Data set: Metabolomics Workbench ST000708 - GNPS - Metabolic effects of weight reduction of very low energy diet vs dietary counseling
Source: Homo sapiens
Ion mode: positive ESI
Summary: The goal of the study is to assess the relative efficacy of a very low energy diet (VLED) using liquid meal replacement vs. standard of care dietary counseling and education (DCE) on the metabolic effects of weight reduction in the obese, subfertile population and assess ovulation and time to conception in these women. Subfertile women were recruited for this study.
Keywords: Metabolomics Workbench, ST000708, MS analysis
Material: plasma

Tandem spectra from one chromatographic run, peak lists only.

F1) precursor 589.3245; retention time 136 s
59.0626 150
333.1837 107
468.1497 178
469.1710 151
589.3299 999

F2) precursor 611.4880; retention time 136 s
295.1932 999
355.2202 186
551.4285 818
551.4752 47
611.4932 65

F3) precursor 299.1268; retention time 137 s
57.0710 62
96.9450 41
96.9487 139
130.9398 999
186.9993 975
187.0211 141
243.0567 241
243.0707 96
299.1281 879

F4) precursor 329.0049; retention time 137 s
80.9792 51
98.9858 999
174.9937 358
176.9825 165
250.9976 121
251.0143 30
252.9953 383
253.0102 227
329.0030 716

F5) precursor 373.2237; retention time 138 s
264.2285 62
271.9348 711
295.1910 999
312.9681 102
313.2166 136
338.2783 70
355.2252 289
356.1161 494
356.2686 241
356.2887 217

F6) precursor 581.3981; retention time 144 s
370.3515 105
460.2011 120
460.2331 166
482.3240 119
494.2940 276
521.2590 294
521.2912 124
564.3807 251
572.8879 999
581.3911 554

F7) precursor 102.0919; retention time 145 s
60.0471 999
60.0835 126
102.0919 696

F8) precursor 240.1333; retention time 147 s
85.0408 355
127.0873 707
149.0199 62
156.0375 21
164.0791 32
180.9793 63
198.0853 118
198.1208 48
240.1339 999

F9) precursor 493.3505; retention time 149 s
308.1119 143
363.1704 96
364.1737 235
406.2433 276
420.2434 118
476.2961 276
476.3215 325
484.8336 999
485.3418 80
493.3446 801

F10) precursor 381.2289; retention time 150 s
154.9329 80
172.9410 127
214.9540 49
214.9911 49
216.9268 56
260.9518 217
319.1989 60
320.9930 83
321.2111 999
381.2297 88

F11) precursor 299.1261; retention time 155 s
71.0649 38
96.9539 145
130.9396 999
152.9173 84
153.0089 252
187.0004 766
243.0693 826
257.1454 73
282.2850 114
299.1249 857

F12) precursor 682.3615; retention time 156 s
393.0860 10
525.1589 8
581.2425 113
622.1829 12
637.2961 178
682.3572 999

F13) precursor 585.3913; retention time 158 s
203.1385 41
204.1466 31
219.1730 717
220.1765 965
221.1805 539
585.3868 999

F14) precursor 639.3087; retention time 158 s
337.0216 27
338.0263 22
394.0878 29
471.1205 21
526.1764 51
527.1834 109
582.2438 110
583.2455 475
639.3069 999

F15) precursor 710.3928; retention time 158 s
74.0974 92
525.1800 19
581.2380 181
614.1646 20
637.3060 343
650.1018 18
650.1396 232
708.1393 10
710.3918 999

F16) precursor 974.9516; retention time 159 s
581.2407 167
637.2999 999
638.3060 153
639.3067 56
654.3282 167
655.3328 38
659.2825 782
660.2818 78
966.4512 51
974.9598 519

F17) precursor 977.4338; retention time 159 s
659.2872 999
660.2875 126
977.4334 701

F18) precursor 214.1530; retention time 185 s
85.0404 218
113.0349 619
113.9520 134
127.0841 204
140.9982 131
154.9766 280
155.0797 400
172.9879 305
197.1281 999
214.1511 696

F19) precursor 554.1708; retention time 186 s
207.0348 208
223.0613 289
223.0790 75
266.9994 203
281.0513 323
297.0751 65
355.0686 910
371.1006 999
429.1074 59
537.1381 66

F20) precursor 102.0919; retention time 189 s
60.0473 999
60.0840 99
102.0930 624

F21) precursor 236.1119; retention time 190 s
57.0686 88
69.0874 32
153.0971 144
159.0663 999
159.0817 147
194.1265 54
219.1006 115
236.1155 975

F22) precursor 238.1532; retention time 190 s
84.0836 163
112.0493 150
113.0359 38
137.0691 83
155.0830 177
196.1097 199
196.1435 50
221.1540 687
221.1916 53
238.1560 999

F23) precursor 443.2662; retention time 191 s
309.2101 570
323.2255 999
341.2375 55
383.2415 239
383.2839 33
443.2666 539

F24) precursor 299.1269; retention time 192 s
96.9455 39
96.9549 171
130.9396 863
153.0099 73
180.9817 198
187.0013 999
243.0650 367
281.2453 33
299.1265 731

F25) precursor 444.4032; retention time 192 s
100.1133 194
309.2043 202
310.2139 267
315.1877 32
323.2243 281
324.2272 999
384.2485 266
444.3998 99

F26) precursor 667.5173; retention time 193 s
309.2096 185
323.2239 167
341.2290 7
383.2445 27
607.4945 124
667.5125 999

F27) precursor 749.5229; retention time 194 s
391.2100 45
405.2266 76
437.2450 43
465.2467 284
615.4581 169
629.4696 362
689.4946 999
749.5177 748

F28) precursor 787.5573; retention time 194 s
309.2081 245
383.2449 111
401.2485 44
443.2648 790
635.4876 63
653.4946 56
667.5134 86
727.5339 394
787.5553 999

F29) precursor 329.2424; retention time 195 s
80.9747 13
98.9842 346
107.0858 11
174.9919 105
176.9865 93
251.0014 83
252.9960 146
329.2403 999

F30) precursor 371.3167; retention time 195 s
59.0613 302
101.0258 245
101.0563 61
111.0478 64
129.0525 69
129.0592 208
259.1849 197
266.9936 399
329.2320 332
330.2405 999

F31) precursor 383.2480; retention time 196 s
323.2238 999
383.2480 154

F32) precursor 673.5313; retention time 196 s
329.2432 999
367.2838 196
389.2570 34
613.5061 203
613.5346 37
673.5323 695

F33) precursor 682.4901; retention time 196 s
322.1693 81
324.1789 95
324.1962 201
327.2832 143
338.1988 290
430.2410 47
622.1763 84
664.4808 126
664.5040 58
682.4888 999

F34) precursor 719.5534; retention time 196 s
329.2434 85
329.2577 71
413.2466 76
413.2716 757
413.3036 48
599.5330 115
719.5582 999

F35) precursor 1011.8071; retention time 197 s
309.2020 35
309.2219 35
635.4740 30
667.5183 999
727.4514 33
727.4830 33
727.5326 72
951.6619 50
951.7078 108
1011.8038 734

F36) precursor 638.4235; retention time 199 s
59.0626 161
405.2208 8
526.1683 7
578.1671 22
578.1920 50
578.2252 11
582.2987 14
636.3806 10
636.4286 8
638.4247 999

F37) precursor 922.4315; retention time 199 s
521.1395 115
594.1754 410
638.1528 999

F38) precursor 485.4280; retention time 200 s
100.1107 999
100.1307 184
172.9780 60
216.9669 68
259.9969 74
323.2216 258
324.2295 124
365.1988 44
365.2527 44
468.3112 50

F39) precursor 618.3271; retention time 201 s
454.1742 8
482.2265 6
499.1417 9
500.1339 12
557.1586 10
558.1568 16
558.1937 24
559.1673 183
618.3288 999

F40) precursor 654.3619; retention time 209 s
353.1857 69
581.2637 106
637.3324 999
654.3583 213

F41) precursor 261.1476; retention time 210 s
98.9754 999
99.9784 295
140.0061 401
140.9641 155
140.9990 242
141.0380 163
158.9933 154
159.0336 234
160.0351 330
201.0214 167

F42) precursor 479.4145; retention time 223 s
88.1130 999
89.1156 239
419.2440 31

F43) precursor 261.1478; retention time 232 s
98.9752 999
99.9807 411
140.0016 426
140.9621 198
141.0035 255
141.0445 434
158.9945 274
159.0336 342
160.0023 272
201.0203 343

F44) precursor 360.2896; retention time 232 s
105.0313 214
131.0839 235
161.1310 130
163.0729 999
185.1381 124
214.9464 142
343.1459 120
343.1651 148
343.1906 105
343.2554 169

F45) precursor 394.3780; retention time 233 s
59.0628 999
149.0229 568
150.0269 806
151.0268 901
152.0349 288
169.0370 319
195.1224 111
281.1500 120
377.3210 246
394.3772 842

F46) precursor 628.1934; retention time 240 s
207.0311 84
223.0630 232
266.9978 226
281.0506 208
341.0162 173
355.0674 999
371.0985 999
429.0866 173
445.1156 336
628.1895 688

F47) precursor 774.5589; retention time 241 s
184.0723 227
756.5474 999
774.5551 534

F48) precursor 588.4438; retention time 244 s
129.0553 64
201.1113 128
313.2360 999
441.2827 38
459.2903 54
571.4113 307
588.4409 704

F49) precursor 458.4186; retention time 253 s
88.1129 999
173.0403 50
286.1642 57
397.2881 67
398.2939 495
441.3210 40
441.3706 40
458.4198 996

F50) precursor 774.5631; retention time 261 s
184.0724 174
756.5499 445
774.5563 999

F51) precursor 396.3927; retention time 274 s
59.0626 999
338.3421 485
396.3908 611

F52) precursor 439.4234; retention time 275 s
60.0484 109
100.1118 204
102.0921 999
102.1290 871
319.0078 164
338.3434 468
376.2883 425
376.3214 111
422.3680 162
439.4232 377

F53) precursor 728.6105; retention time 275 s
149.0237 370
167.0329 85
279.1639 41
391.2853 999
728.6080 39

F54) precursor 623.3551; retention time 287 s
223.0506 124
280.1136 121
336.1794 143
337.1817 110
454.1256 169
455.1255 211
510.1880 504
511.1878 999
566.2486 175
567.2496 924

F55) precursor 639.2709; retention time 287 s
279.1143 48
335.1771 50
336.1809 61
453.1218 55
454.1262 88
509.1849 139
510.1880 295
565.2472 62
566.2501 317
622.3116 999

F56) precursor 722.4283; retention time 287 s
102.1288 239
509.1794 33
565.2475 26
621.3081 464
722.4260 999

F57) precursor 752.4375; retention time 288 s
86.0993 26
132.1127 26
132.1379 708
184.0730 56
752.4360 999

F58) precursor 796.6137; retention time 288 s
184.0760 27
227.2008 184
255.2355 31
359.2750 25
484.3601 13
613.4824 49
621.3145 23
638.3395 26
737.4737 39
796.6114 999

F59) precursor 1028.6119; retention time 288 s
509.1794 44
565.2438 76
621.3061 999
638.3315 356
1028.6072 131

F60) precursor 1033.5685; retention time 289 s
413.2648 403
643.2856 893
1033.5607 999
